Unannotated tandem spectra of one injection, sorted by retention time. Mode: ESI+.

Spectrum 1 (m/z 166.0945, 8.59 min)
124.0860 = 15,
166.0976 = 100

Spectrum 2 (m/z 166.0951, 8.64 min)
124.0363 = 3,
124.0872 = 11,
125.0904 = 2,
148.0877 = 3,
149.1340 = 4,
166.0979 = 100

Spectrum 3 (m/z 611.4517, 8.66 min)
113.0611 = 2,
169.0481 = 1,
223.0688 = 2,
224.0720 = 2,
226.1070 = 2,
271.1842 = 1,
307.1541 = 2,
371.2964 = 2,
441.2849 = 2,
469.2065 = 1,
499.4833 = 1,
579.4448 = 1,
609.4590 = 2,
611.4523 = 100

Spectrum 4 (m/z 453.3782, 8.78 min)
173.1367 = 51,
203.1747 = 59,
213.1517 = 43,
217.1985 = 39,
231.1730 = 35,
243.2201 = 36,
249.1402 = 47,
251.1921 = 33,
263.1998 = 37,
269.2285 = 52,
273.1884 = 52,
279.1186 = 40,
393.3513 = 100,
451.3194 = 38

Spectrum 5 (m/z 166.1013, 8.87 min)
124.0876 = 100,
125.0733 = 26,
125.0883 = 34,
125.1365 = 9,
148.0776 = 15,
151.0040 = 22,
163.9142 = 14

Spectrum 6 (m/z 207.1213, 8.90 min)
164.1143 = 12,
165.0774 = 18,
165.1148 = 100,
166.0980 = 6,
167.0764 = 18

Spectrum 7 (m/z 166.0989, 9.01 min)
110.0824 = 6,
124.0877 = 23,
125.0827 = 11,
148.0905 = 3,
166.0980 = 100

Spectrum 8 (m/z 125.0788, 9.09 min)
83.0573 = 100

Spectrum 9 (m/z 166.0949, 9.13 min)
82.0251 = 4,
123.0910 = 2,
124.0882 = 16,
125.0763 = 2,
149.0183 = 4,
151.0126 = 2,
166.0977 = 100

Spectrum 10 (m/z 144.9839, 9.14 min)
84.0453 = 14,
103.0481 = 13,
104.0531 = 36,
121.9648 = 100,
131.9618 = 17

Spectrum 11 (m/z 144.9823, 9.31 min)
104.0470 = 21,
121.9690 = 100,
144.9803 = 69

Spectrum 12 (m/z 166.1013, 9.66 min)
124.0872 = 26,
148.0934 = 2,
166.0988 = 100

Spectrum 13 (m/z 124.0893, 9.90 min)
107.0658 = 1,
124.0872 = 100

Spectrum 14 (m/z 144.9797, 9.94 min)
85.0394 = 14,
103.9595 = 19,
104.0386 = 14,
121.9667 = 66,
122.0268 = 5,
123.9640 = 14,
131.9604 = 22,
144.9821 = 100

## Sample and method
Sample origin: Homo sapiens
Mass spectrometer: maXis
Preparation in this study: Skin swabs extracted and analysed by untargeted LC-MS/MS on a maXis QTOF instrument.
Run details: material: skin swab; clinical group: healthy
Project: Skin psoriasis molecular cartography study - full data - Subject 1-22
